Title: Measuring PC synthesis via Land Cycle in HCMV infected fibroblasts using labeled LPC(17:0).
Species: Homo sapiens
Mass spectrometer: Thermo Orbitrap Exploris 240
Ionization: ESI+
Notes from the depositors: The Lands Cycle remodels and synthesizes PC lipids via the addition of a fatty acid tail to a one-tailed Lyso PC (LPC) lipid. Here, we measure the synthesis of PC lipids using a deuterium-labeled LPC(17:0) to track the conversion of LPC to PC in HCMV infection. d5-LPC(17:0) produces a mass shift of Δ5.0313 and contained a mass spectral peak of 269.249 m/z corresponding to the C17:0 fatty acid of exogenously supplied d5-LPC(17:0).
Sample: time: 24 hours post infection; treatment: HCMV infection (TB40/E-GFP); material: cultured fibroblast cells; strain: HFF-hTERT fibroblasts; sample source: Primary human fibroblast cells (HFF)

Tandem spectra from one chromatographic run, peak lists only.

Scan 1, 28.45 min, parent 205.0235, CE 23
                    mz    RelativeIntensity %
                88.978                     15
                90.101                     11
               128.112                     10
               155.093                     10
               192.015                     11
               203.086                     54
               205.023                    100

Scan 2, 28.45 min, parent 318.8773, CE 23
                    mz    RelativeIntensity %
                68.035                     83
                83.031                     98
               111.938                     90
               243.020                    100

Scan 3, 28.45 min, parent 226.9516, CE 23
                    mz    RelativeIntensity %
                51.969                     49
                57.999                     48
                65.095                     48
                71.005                     46
                90.976                     76
               101.072                     61
               110.048                     49
               167.837                     54
               202.066                    100

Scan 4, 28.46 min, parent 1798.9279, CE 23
                    mz    RelativeIntensity %
               158.288                    100
               173.194                     80
               183.273                     71
               420.199                     73
               561.445                     77
               737.755                     79
               962.091                     93
              1502.524                     88

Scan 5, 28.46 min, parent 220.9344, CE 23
                    mz    RelativeIntensity %
                56.553                     28
                65.516                     28
                90.977                    100
               101.761                     22
               105.970                     20
               106.678                     22
               107.532                     21
               108.686                     23
               197.585                     22
               204.451                     25

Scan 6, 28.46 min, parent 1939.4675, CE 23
                    mz    RelativeIntensity %
               198.463                     85
               227.026                    100
               256.116                    100
               292.571                     91
               862.326                     91

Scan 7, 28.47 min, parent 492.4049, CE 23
                    mz    RelativeIntensity %
                88.062                     79
               133.047                     76
               201.945                     87
               272.741                     83
               392.159                    100

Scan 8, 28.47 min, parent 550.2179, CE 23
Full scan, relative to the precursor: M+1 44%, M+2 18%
                    mz    RelativeIntensity %
                63.094                     88
                75.069                     97
               143.062                     91
               158.092                     86
               195.941                     91
               420.190                     90
               451.554                     94
               526.755                     85
               534.223                    100

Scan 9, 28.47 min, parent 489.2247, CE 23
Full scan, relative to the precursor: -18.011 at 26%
                    mz    RelativeIntensity %
                71.965                     10
               294.115                      9
               315.208                     12
               360.001                     10
               489.226                    100

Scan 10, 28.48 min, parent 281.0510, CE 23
                    mz    RelativeIntensity %
                60.936                     64
                64.913                     52
                77.991                     51
               101.085                     57
               167.045                     51
               281.051                    100

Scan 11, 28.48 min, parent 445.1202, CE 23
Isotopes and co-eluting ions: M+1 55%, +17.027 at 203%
                    mz    RelativeIntensity %
               108.989                     48
               179.142                     42
               326.917                     46
               359.028                    100
               424.710                     57

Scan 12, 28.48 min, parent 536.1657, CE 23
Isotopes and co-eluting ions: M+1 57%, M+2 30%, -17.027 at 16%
                    mz    RelativeIntensity %
               103.970                     28
               184.074                     33
               185.106                     28
               263.874                     24
               281.052                     25
               287.297                     25
               299.061                    100
               382.216                     27
               415.037                     45
               474.813                     26
               503.107                     59

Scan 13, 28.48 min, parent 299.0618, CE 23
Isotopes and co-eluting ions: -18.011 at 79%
                    mz    RelativeIntensity %
                55.921                     58
                70.080                     67
                76.026                     60
                78.011                     70
                85.874                     57
               100.874                     68
               116.981                     63
               132.992                     76
               166.935                     66
               299.062                    100

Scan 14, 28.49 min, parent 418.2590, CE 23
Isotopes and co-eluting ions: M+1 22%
                    mz    RelativeIntensity %
                57.010                     91
                74.875                     86
                87.078                     93
               118.114                     93
               158.977                     93
               159.986                     99
               351.173                    100
               363.773                     96
               408.482                     91

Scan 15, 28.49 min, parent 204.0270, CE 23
                    mz    RelativeIntensity %
                53.071                     14
                55.026                     13
                94.957                     13
               117.127                     14
               173.872                     16
               194.016                     15
               204.027                    100

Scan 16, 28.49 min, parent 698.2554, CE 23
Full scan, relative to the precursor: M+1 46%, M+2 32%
                    mz    RelativeIntensity %
                86.900                     37
               109.958                     39
               153.870                     37
               191.891                     41
               221.084                     80
               239.094                     69
               295.103                    100
               299.060                     42
               369.120                     58
               513.810                     35
               543.890                     39
               677.016                     41

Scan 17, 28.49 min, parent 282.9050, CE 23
                    mz    RelativeIntensity %
                51.921                    100
                67.884                     84
                84.046                     89
               147.994                     89

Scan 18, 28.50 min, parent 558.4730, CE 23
                    mz    RelativeIntensity %
               101.099                     93
               113.881                     85
               147.036                    100
               286.164                     94
               404.229                     85
               433.831                     99
               507.443                     88

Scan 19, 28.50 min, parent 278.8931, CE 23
                    mz    RelativeIntensity %
                52.913                     53
                83.907                     53
               202.066                    100
               240.231                     59

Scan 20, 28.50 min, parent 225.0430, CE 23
                    mz    RelativeIntensity %
                75.072                     39
                86.904                     38
               119.102                     34
               136.081                     35
               184.865                     31
               206.202                     38
               222.815                     37
               225.043                    100

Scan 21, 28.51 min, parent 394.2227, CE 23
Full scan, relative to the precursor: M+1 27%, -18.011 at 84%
                    mz    RelativeIntensity %
               165.915                     47
               202.066                    100
               202.876                     43
               293.734                     46
               353.783                     48
               358.321                     43

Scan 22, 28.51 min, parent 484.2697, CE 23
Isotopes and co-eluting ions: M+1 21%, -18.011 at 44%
                    mz    RelativeIntensity %
                53.078                     51
                63.995                     57
               104.011                     51
               393.753                     56
               444.069                     54
               484.274                    100

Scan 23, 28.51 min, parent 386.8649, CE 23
                    mz    RelativeIntensity %
                68.973                     85
               160.986                    100
               170.085                     82
               199.886                     78
               226.819                     97
               298.995                     86
               304.282                     92

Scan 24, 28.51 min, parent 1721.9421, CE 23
                    mz    RelativeIntensity %
               185.814                     87
               295.256                     78
               351.512                     85
               644.931                     79
               752.337                     92
              1491.375                    100
              1509.772                     91

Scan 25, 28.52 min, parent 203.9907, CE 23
                    mz    RelativeIntensity %
                66.026                     13
                70.043                     14
                84.977                     15
               121.009                     14
               150.177                     14
               203.991                    100

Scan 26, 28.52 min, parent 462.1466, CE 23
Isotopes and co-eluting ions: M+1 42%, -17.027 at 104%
                    mz    RelativeIntensity %
               132.018                     82
               139.033                     83
               184.853                     78
               213.959                     75
               220.278                    100
               283.211                     79
               406.013                     85
               458.521                     85

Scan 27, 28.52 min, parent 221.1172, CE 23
                    mz    RelativeIntensity %
                86.095                      9
                90.977                     27
               163.860                     10
               202.066                     20
               221.117                    100

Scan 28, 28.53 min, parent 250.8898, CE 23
                    mz    RelativeIntensity %
                70.935                    100
               156.123                     90

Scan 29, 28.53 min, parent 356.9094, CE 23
                    mz    RelativeIntensity %
                68.920                     90
               190.825                     91
               209.863                    100

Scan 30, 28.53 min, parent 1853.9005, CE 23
                    mz    RelativeIntensity %
               214.824                     87
               234.258                     75
               284.647                    100
               350.813                     82
               424.246                     80
               587.743                     76
               724.210                     83
               763.409                     82
               836.805                     77
              1062.020                     92
              1109.909                     90
              1220.107                     88
              1676.260                     99
              1710.235                     87

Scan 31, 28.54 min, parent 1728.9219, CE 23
                    mz    RelativeIntensity %
               155.939                     60
               161.255                     59
               202.089                    100
               204.348                     56
               211.889                     59
               280.144                     58
               615.266                     61
               670.858                     62
               755.543                     60
              1149.698                     62
              1321.078                     69

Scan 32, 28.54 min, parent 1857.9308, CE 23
                    mz    RelativeIntensity %
               202.066                    100
               385.830                     54
               486.358                     60
               581.303                     55
               594.951                     55
               779.958                     56
               821.868                     69
               915.865                     60
              1288.938                     63

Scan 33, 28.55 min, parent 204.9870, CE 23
                    mz    RelativeIntensity %
                47.040                     10
                67.922                     12
                88.978                     19
                90.023                     11
                97.008                     10
                99.870                     10
               139.886                      9
               204.987                    100

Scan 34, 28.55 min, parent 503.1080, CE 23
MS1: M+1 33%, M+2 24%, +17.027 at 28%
                    mz    RelativeIntensity %
                84.869                     30
               149.045                     32
               150.809                     27
               167.055                     48
               281.052                     36
               299.062                    100
               373.052                     29
               415.037                     61
               428.740                     27

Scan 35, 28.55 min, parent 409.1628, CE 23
                    mz    RelativeIntensity %
               122.981                     31
               148.901                     25
               202.186                     27
               318.791                     35
               409.162                    100

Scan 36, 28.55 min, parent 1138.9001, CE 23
                    mz    RelativeIntensity %
               126.251                    100
               139.233                     80
               172.945                     78
               190.711                     82
               220.885                     84
               222.559                     96
               332.781                     93
               357.559                     89

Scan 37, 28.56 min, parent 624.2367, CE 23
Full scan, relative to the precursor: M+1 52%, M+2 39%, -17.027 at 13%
                    mz    RelativeIntensity %
               114.878                     86
               160.038                     86
               163.884                    100
               183.005                     80

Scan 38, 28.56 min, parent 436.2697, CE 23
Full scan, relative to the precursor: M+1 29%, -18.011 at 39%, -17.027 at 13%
                    mz    RelativeIntensity %
                51.018                     79
                52.545                     88
                53.331                     84
                64.958                     78
                76.591                     73
                87.290                     92
               123.697                    100
               159.027                     85
               209.502                     94
               213.646                     84
               240.490                     76

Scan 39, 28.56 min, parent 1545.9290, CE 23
                    mz    RelativeIntensity %
               187.349                     82
               242.455                     79
               247.887                     82
               318.211                    100
               362.465                     97
               578.441                     91

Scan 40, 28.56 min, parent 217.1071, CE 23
                    mz    RelativeIntensity %
                65.890                     22
                68.080                     22
               155.070                     32
               217.107                    100

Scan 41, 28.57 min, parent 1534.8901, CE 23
                    mz    RelativeIntensity %
               183.194                     47
               202.065                     91
               202.089                    100
               229.733                     54
               530.250                     54
               669.653                     55

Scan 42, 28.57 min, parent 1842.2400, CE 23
                    mz    RelativeIntensity %
               172.654                     86
               183.273                     91
               201.677                    100
               259.580                     93
               295.883                     86
               320.129                     78
               538.607                     79
              1199.002                     93
              1260.816                     94
              1836.474                     95

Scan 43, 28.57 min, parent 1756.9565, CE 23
                    mz    RelativeIntensity %
               163.824                     69
               334.546                     76
               422.185                    100
               457.825                     79
               854.445                     81
              1140.262                     85
              1205.537                     78
              1417.203                     90

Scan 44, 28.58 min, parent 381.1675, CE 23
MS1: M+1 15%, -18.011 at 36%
                    mz    RelativeIntensity %
                63.984                      7
                80.054                      7
                84.937                      6
               104.096                      6
               227.768                      7
               243.070                      6
               312.860                     13
               318.144                      6
               381.167                    100

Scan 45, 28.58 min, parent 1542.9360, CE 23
                    mz    RelativeIntensity %
               244.551                     81
               592.405                     88
               605.501                     96
               630.641                     89
               859.751                    100
              1096.763                     89
              1256.762                     90

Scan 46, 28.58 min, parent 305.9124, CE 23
                    mz    RelativeIntensity %
                54.093                     75
                56.751                     77
                60.563                    100
                68.674                     76
                79.780                     83
                79.875                     76
                82.737                     77
               182.653                     92
               215.208                     86

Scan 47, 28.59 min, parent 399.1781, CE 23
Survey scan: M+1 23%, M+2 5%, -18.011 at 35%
                    mz    RelativeIntensity %
                50.789                      2
                59.073                      2
                65.132                      2
                78.890                      3
                82.685                      3
               114.656                      2
               399.177                    100

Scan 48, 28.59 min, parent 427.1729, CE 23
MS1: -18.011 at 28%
                    mz    RelativeIntensity %
               118.105                     14
               135.923                     14
               241.802                     15
               330.950                     15
               339.228                     15
               350.912                     15
               427.173                    100

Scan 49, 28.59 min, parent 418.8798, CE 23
                    mz    RelativeIntensity %
                84.989                     77
                93.031                     76
               101.011                    100
               391.075                     86

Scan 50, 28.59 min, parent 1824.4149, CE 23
                    mz    RelativeIntensity %
               175.160                     88
               186.700                     77
               228.943                     83
               249.571                     81
               270.011                     79
               288.432                     70
               303.144                     76
               364.386                     91
               427.269                     83
               551.616                     92
               790.938                     79
              1124.585                    100

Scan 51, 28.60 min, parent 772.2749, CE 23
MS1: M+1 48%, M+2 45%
                    mz    RelativeIntensity %
               137.904                     72
               197.885                    100
               247.096                     83
               313.171                     75
               639.460                     93

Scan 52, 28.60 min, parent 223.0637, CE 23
                    mz    RelativeIntensity %
                51.026                     14
                95.097                     12
                97.926                     14
               142.083                     13
               165.000                     13
               223.064                    100

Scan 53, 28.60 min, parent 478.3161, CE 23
                    mz    RelativeIntensity %
                68.069                     90
               105.139                     87
               108.970                     96
               423.724                    100

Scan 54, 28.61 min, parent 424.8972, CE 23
                    mz    RelativeIntensity %
                60.039                     93
                65.894                     74
               119.059                     77
               184.230                     72
               277.785                     89
               288.135                     75
               379.428                    100

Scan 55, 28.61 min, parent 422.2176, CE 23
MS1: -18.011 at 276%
                    mz    RelativeIntensity %
                82.020                     45
               116.905                     44
               202.066                    100
               228.938                     47
               394.712                     48

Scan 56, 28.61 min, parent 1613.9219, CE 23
                    mz    RelativeIntensity %
               151.036                     56
               171.600                     73
               201.161                     55
               202.066                    100
               229.062                     65
               408.722                     53
               443.950                     58
               994.383                     63
              1155.655                     67
              1293.812                     53

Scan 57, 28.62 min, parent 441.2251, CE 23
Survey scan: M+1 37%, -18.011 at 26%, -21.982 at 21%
                    mz    RelativeIntensity %
                66.916                      5
               176.206                      5
               441.224                    100

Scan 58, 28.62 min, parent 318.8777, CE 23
                    mz    RelativeIntensity %
               108.039                     98
               123.085                    100
               189.183                     80
               310.018                    100

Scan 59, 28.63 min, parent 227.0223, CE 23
                    mz    RelativeIntensity %
                74.244                    100
                74.835                     87
                83.535                     92
               143.545                     90
               209.566                     99

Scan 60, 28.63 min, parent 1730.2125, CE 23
                    mz    RelativeIntensity %
               156.020                     85
               218.550                     81
               262.138                     85
               356.019                     85
               530.402                     93
               694.792                    100
               838.621                     86
              1207.775                     93
              1707.689                     89
